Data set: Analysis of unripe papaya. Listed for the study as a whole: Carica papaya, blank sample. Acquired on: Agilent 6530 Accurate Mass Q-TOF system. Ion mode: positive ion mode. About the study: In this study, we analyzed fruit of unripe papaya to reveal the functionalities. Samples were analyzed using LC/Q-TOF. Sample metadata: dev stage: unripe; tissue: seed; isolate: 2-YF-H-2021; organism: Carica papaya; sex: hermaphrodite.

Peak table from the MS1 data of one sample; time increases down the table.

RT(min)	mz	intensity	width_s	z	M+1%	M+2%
2.27	291.125	3.6e3	5	-	-	-
2.27	232.043	3.4e3	4	-	-	-
2.27	287.026	1.6e3	4	-	-	-
2.27	287.112	2.1e3	2	-	-	-
2.27	84.959	1.8e3	9	-	-	-
2.28	246.142	3.3e3	3	-	-	-
2.28	504.110	2.0e3	4	-	-	-
2.28	214.038	1.2e3	2	-	-	-
2.28	269.113	3.0e3	3	-	-	-
2.28	241.075	1.7e3	6	-	-	-
2.28	184.064	1.2e3	4	-	-	-
2.29	231.128	1.4e3	5	-	-	-
2.29	254.111	1.3e3	4	-	-	-
2.29	187.140	2.9e3	3	-	-	-
2.29	161.044	1.6e3	1	-	-	-
2.29	113.020	1.2e3	7	-	-	-
2.30	128.034	2.3e3	8	-	-	-
2.30	153.053	2.1e3	4	-	-	-
2.30	368.156	1.6e3	4	-	-	-
2.30	205.030	2.2e3	2	-	-	-
2.30	173.089	1.6e3	4	-	-	-
2.30	508.152	1.4e3	3	-	-	-
2.30	144.099	1.3e3	4	-	-	-
2.30	185.089	1.2e3	4	-	-	-
2.30	203.005	3.6e3	6	-	-	-
2.30	250.123	3.4e3	4	-	-	-
2.30	162.076	2.7e3	3	-	-	-
2.30	664.162	1.8e3	4	1	34	-
2.30	167.020	1.8e3	4	-	-	-
2.30	265.101	1.7e3	4	-	-	-
2.30	392.159	1.7e3	4	-	-	-
2.30	217.020	1.6e3	1	-	-	-
2.30	369.010	1.6e3	9	-	-	-
2.30	232.114	1.5e3	4	-	-	-
2.30	290.133	1.3e3	3	-	-	-
2.30	307.583	1.3e3	6	-	-	-
2.31	146.042	3.4e3	4	-	-	-
2.31	198.097	2.5e3	1	-	-	-
2.31	395.158	2.2e3	2	-	-	-
2.31	460.197	2.1e3	4	-	-	-
2.31	239.096	1.7e3	3	-	-	-
2.31	192.049	1.7e3	4	-	-	-
2.31	178.040	1.7e3	3	-	-	-
2.31	112.084	1.7e3	3	-	-	-
2.31	55.055	1.6e3	5	-	-	-
2.31	467.054	1.6e3	1	-	-	-
2.31	365.156	1.4e3	2	-	-	-
2.31	283.132	1.3e3	4	-	-	-
2.31	285.061	1.2e3	5	-	-	-
2.31	233.103	3.2e3	3	-	-	-
2.31	234.129	2.2e3	5	-	-	-
2.31	175.015	1.8e3	5	-	-	-
2.31	216.624	1.3e3	7	-	-	-
2.31	257.109	1.3e3	2	-	-	-
2.31	328.155	1.3e3	2	-	-	-
2.31	366.152	1.2e3	1	-	-	-
2.32	217.123	3.6e3	4	-	-	-
2.32	294.116	3.2e3	5	-	-	-
2.32	364.191	2.5e3	4	-	-	-
2.32	95.011	1.9e3	3	-	-	-
2.32	368.150	1.9e3	1	-	-	-
2.32	176.104	1.7e3	9	-	-	-
2.32	205.068	1.6e3	2	-	-	-
2.32	287.120	1.4e3	3	-	-	-
2.32	304.146	1.4e3	4	-	-	-
2.32	276.118	1.4e3	1	-	-	-
2.32	146.012	3.6e3	2	-	-	-
2.32	301.040	2.5e3	5	-	-	-
2.32	129.017	2.1e3	8	-	-	-
2.32	162.074	2.1e3	9	-	-	-
2.32	228.055	2.1e3	1	-	-	-
2.32	218.034	1.4e3	3	-	-	-
2.32	356.152	3.5e3	5	-	-	-
2.32	201.129	2.2e3	6	-	-	-
2.32	467.047	2.0e3	2	-	-	-
2.32	292.135	1.9e3	3	-	-	-
2.32	143.078	1.8e3	2	-	-	-
2.32	278.117	1.6e3	7	-	-	-
2.32	229.017	1.5e3	2	-	-	-
2.32	220.119	1.4e3	1	-	-	-
2.32	206.043	1.2e3	2	-	-	-
2.33	340.124	2.0e3	4	-	-	-
2.33	120.089	1.9e3	4	-	-	-
2.33	143.033	1.6e3	3	-	-	-
2.33	406.178	1.4e3	3	-	-	-
2.33	419.076	1.4e3	5	-	-	-
2.33	162.106	1.2e3	2	-	-	-
2.33	275.121	3.6e3	4	-	-	-
2.34	380.159	2.9e3	3	-	-	-
2.34	395.161	2.2e3	3	-	-	-
2.34	245.072	2.0e3	2	-	-	-
2.34	89.023	1.9e3	13	-	-	-
2.34	245.111	1.9e3	3	-	-	-
2.34	107.996	1.7e3	12	-	-	-
2.34	131.090	1.6e3	4	-	-	-
2.34	337.058	2.9e3	17	-	-	-
2.35	210.054	2.7e3	2	-	-	-
2.35	383.161	1.9e3	5	-	-	-
2.35	126.046	1.9e3	3	-	-	-
2.35	231.982	1.5e3	1	-	-	-
2.35	270.974	1.2e3	4	-	-	-
2.35	499.109	1.2e3	8	-	-	-
2.35	314.096	1.6e3	6	-	-	-
2.35	369.007	1.5e3	12	-	-	-
2.35	155.016	1.5e3	3	-	-	-
2.35	169.034	2.1e3	6	-	-	-
2.35	404.975	1.6e3	2	-	-	-
2.35	147.019	1.6e3	2	-	-	-
2.35	286.918	1.2e3	4	-	-	-
2.36	295.110	2.7e3	2	-	-	-
2.36	471.080	1.6e3	5	-	-	-
2.36	131.086	1.4e3	3	-	-	-
2.37	198.095	2.5e3	18	-	-	-
2.37	131.046	2.2e3	5	-	-	-
2.37	203.044	1.4e3	2	-	-	-
2.37	87.052	1.2e3	8	-	-	-
2.37	100.008	2.9e3	12	-	-	-
2.37	172.094	2.1e3	17	-	-	-
2.37	134.066	1.4e3	2	-	-	-
2.37	229.016	1.3e3	8	-	-	-
2.37	258.119	1.2e3	4	-	-	-
2.37	404.968	1.9e3	6	-	-	-
2.38	123.511	2.3e3	10	-	-	-
2.38	124.012	1.9e3	12	-	-	-
2.38	86.993	1.6e3	12	-	-	-
2.38	427.036	2.0e3	11	-	-	-
2.38	147.016	2.0e3	4	-	-	-
2.39	257.129	3.3e3	6	-	-	-
2.39	239.975	1.6e3	1	-	-	-
2.39	237.967	2.1e3	13	-	-	-
2.39	207.047	1.5e3	9	-	-	-
2.40	157.009	2.2e3	3	-	-	-
2.40	246.988	1.5e3	2	-	-	-
2.40	199.022	1.2e3	6	-	-	-
2.40	286.917	1.4e3	8	-	-	-
2.40	126.968	1.2e3	7	-	-	-
2.40	154.963	1.2e3	6	-	-	-
2.41	323.970	1.7e3	6	-	-	-
2.41	203.046	1.5e3	2	-	-	-
2.41	152.049	2.0e3	2	-	-	-
2.41	390.979	1.3e3	3	-	-	-
2.42	203.004	3.4e3	2	-	-	-
2.42	155.078	1.5e3	10	-	-	-
2.42	147.172	1.5e3	16	-	-	-
2.42	389.993	1.2e3	1	-	-	-
2.42	71.012	1.2e3	13	-	-	-
2.42	295.109	2.3e3	2	-	-	-
2.42	239.971	1.3e3	1	-	-	-
2.42	471.077	1.2e3	8	-	-	-
2.42	256.967	1.2e3	10	-	-	-
2.42	157.005	2.1e3	11	-	-	-
2.42	282.131	1.3e3	3	-	-	-
2.43	139.055	1.5e3	3	-	-	-
2.43	230.993	1.8e3	1	-	-	-
2.44	167.972	1.3e3	16	-	-	-
2.44	294.015	1.2e3	8	-	-	-
2.44	426.039	2.8e3	13	-	-	-
2.45	226.069	1.9e3	6	-	-	-
2.45	324.967	1.7e3	4	-	-	-
2.45	409.175	2.4e3	10	-	-	-
2.45	189.122	2.2e3	2	-	-	-
2.45	226.071	1.5e3	4	-	-	-
2.45	169.034	2.2e3	9	-	-	-
2.45	231.990	1.9e3	6	-	-	-
2.45	136.025	1.8e3	7	-	-	-
2.45	314.084	1.3e3	3	-	-	-
2.46	404.964	2.0e3	5	-	-	-
2.46	337.061	1.8e3	4	1	37	-
2.46	232.535	1.4e3	3	-	-	-
2.46	163.059	1.3e3	10	-	-	-
2.46	139.976	1.2e3	8	-	-	-
2.47	247.125	3.3e3	6	-	-	-
2.47	257.126	2.8e3	6	-	-	-
2.47	242.129	2.0e3	3	-	-	-
2.47	250.125	1.4e3	6	-	-	-
2.47	153.027	1.3e3	3	-	-	-
2.47	218.131	1.2e3	2	-	-	-
2.47	101.015	2.3e3	14	-	-	-
2.47	324.970	1.8e3	7	-	-	-
2.47	317.968	1.4e3	9	-	-	-
2.47	110.998	1.3e3	1	-	-	-
2.47	330.056	2.6e3	6	-	-	-
2.47	246.986	1.5e3	4	-	-	-
2.47	139.052	1.2e3	3	-	-	-
2.47	448.085	1.2e3	5	-	-	-
2.47	228.047	1.2e3	3	-	-	-
2.48	189.121	3.3e3	6	-	-	-
2.48	224.007	1.7e3	13	-	-	-
2.48	232.987	1.2e3	2	-	-	-
2.49	113.963	3.0e3	19	-	-	-
2.49	210.086	2.3e3	1	-	-	-
2.49	276.101	1.7e3	7	-	-	-
2.49	146.514	1.3e3	12	-	-	-
2.49	177.030	2.2e3	1	-	-	-
2.49	263.013	1.3e3	8	-	-	-
2.50	147.019	1.5e3	8	-	-	-
2.50	158.974	1.3e3	4	-	-	-
2.50	247.029	1.2e3	1	-	-	-
2.50	85.027	1.6e3	7	-	-	-
2.50	199.026	1.2e3	9	-	-	-
